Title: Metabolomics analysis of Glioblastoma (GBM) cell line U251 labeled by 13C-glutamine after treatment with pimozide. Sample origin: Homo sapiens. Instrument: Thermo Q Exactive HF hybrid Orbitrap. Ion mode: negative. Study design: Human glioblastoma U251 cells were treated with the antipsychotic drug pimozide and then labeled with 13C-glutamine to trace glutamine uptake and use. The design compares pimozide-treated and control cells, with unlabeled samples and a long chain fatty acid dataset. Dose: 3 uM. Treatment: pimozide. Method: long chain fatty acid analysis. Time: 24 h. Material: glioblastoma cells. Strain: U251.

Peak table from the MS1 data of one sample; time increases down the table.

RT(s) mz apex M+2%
303 378.907 2.9e5 -
303 392.922 2.9e5 -
303 352.910 2.7e5 -
303 209.005 2.7e5 -
303 398.915 2.7e5 -
303 384.902 2.6e5 -
303 620.170 2.5e5 -
303 338.894 2.5e5 -
303 227.202 2.4e5 -
303 410.933 2.3e5 -
303 349.903 2.2e5 -
303 207.009 1.9e5 -
303 188.972 1.8e5 -
303 241.218 1.7e5 -
303 365.918 1.7e5 -
303 292.990 1.6e5 -
303 216.965 1.6e5 -
303 354.910 1.5e5 -
303 239.060 1.5e5 -
303 279.233 1.4e5 -
303 293.179 1.4e5 -
303 624.168 1.3e5 -
303 406.937 1.3e5 -
303 206.945 1.2e5 -
303 363.921 1.2e5 -
303 309.172 1.1e5 -
303 200.961 1.1e5 -
303 381.906 1.0e5 -
303 322.881 1.0e5 -
303 265.148 3.3e5 -
303 351.903 3.0e5 -
303 366.892 2.8e5 -
303 350.911 1.8e5 -
303 368.889 1.7e5 -
303 251.974 1.5e5 -
303 225.934 1.4e5 -
303 209.963 1.4e5 -
303 238.968 1.3e5 -
303 289.994 1.1e5 -
303 634.181 4.0e5 -
303 283.264 3.6e5 -
303 253.217 2.7e5 -
303 247.983 2.4e5 -
303 336.894 2.3e5 -
303 337.888 2.0e5 -
303 475.208 1.6e5 -
303 190.929 9.5e4 -
303 183.006 2.8e5 -
303 206.906 2.6e5 -
303 181.010 2.2e5 -
303 301.111 1.5e5 -
303 324.881 9.0e4 -
303 281.143 3.5e5 -
303 194.989 2.5e5 -
303 212.657 2.2e5 -
303 217.963 1.0e5 -
304 264.961 1.0e5 -
304 189.957 3.8e5 -
304 560.145 3.7e5 -
304 237.958 2.2e5 -
304 211.918 2.0e5 -
304 335.887 1.9e5 -
304 223.020 1.8e5 -
304 275.977 1.1e5 -
304 207.968 4.1e5 -
304 233.967 3.1e5 -
304 193.952 2.5e5 -
304 239.129 2.1e5 -
304 253.919 2.0e5 -
304 635.189 1.9e5 -
304 227.129 8.9e4 -
304 219.951 2.0e5 -
304 192.993 1.7e5 -
304 195.948 1.6e5 -
304 261.962 9.8e4 -
304 457.457 8.8e4 -
305 187.942 1.7e5 -
305 197.903 9.2e4 -
305 249.942 6.3e5 -
305 223.943 2.2e5 -
305 301.166 9.4e4 -
305 267.124 8.8e4 -
306 273.116 9.0e4 -
306 515.228 1.4e5 -
306 209.927 8.6e4 -
306 514.283 2.6e5 -
306 464.233 1.8e5 -
306 271.192 1.6e5 -
306 259.001 2.1e5 -
307 457.457 1.3e5 -
308 229.144 4.4e5 -
308 225.150 1.4e5 -
308 515.229 1.2e5 -
308 548.235 6.7e5 -
309 490.193 1.3e5 -
309 518.183 1.1e5 -
309 290.107 2.2e5 -
309 236.966 1.3e5 -
309 464.233 1.3e5 -
309 329.162 1.8e5 -
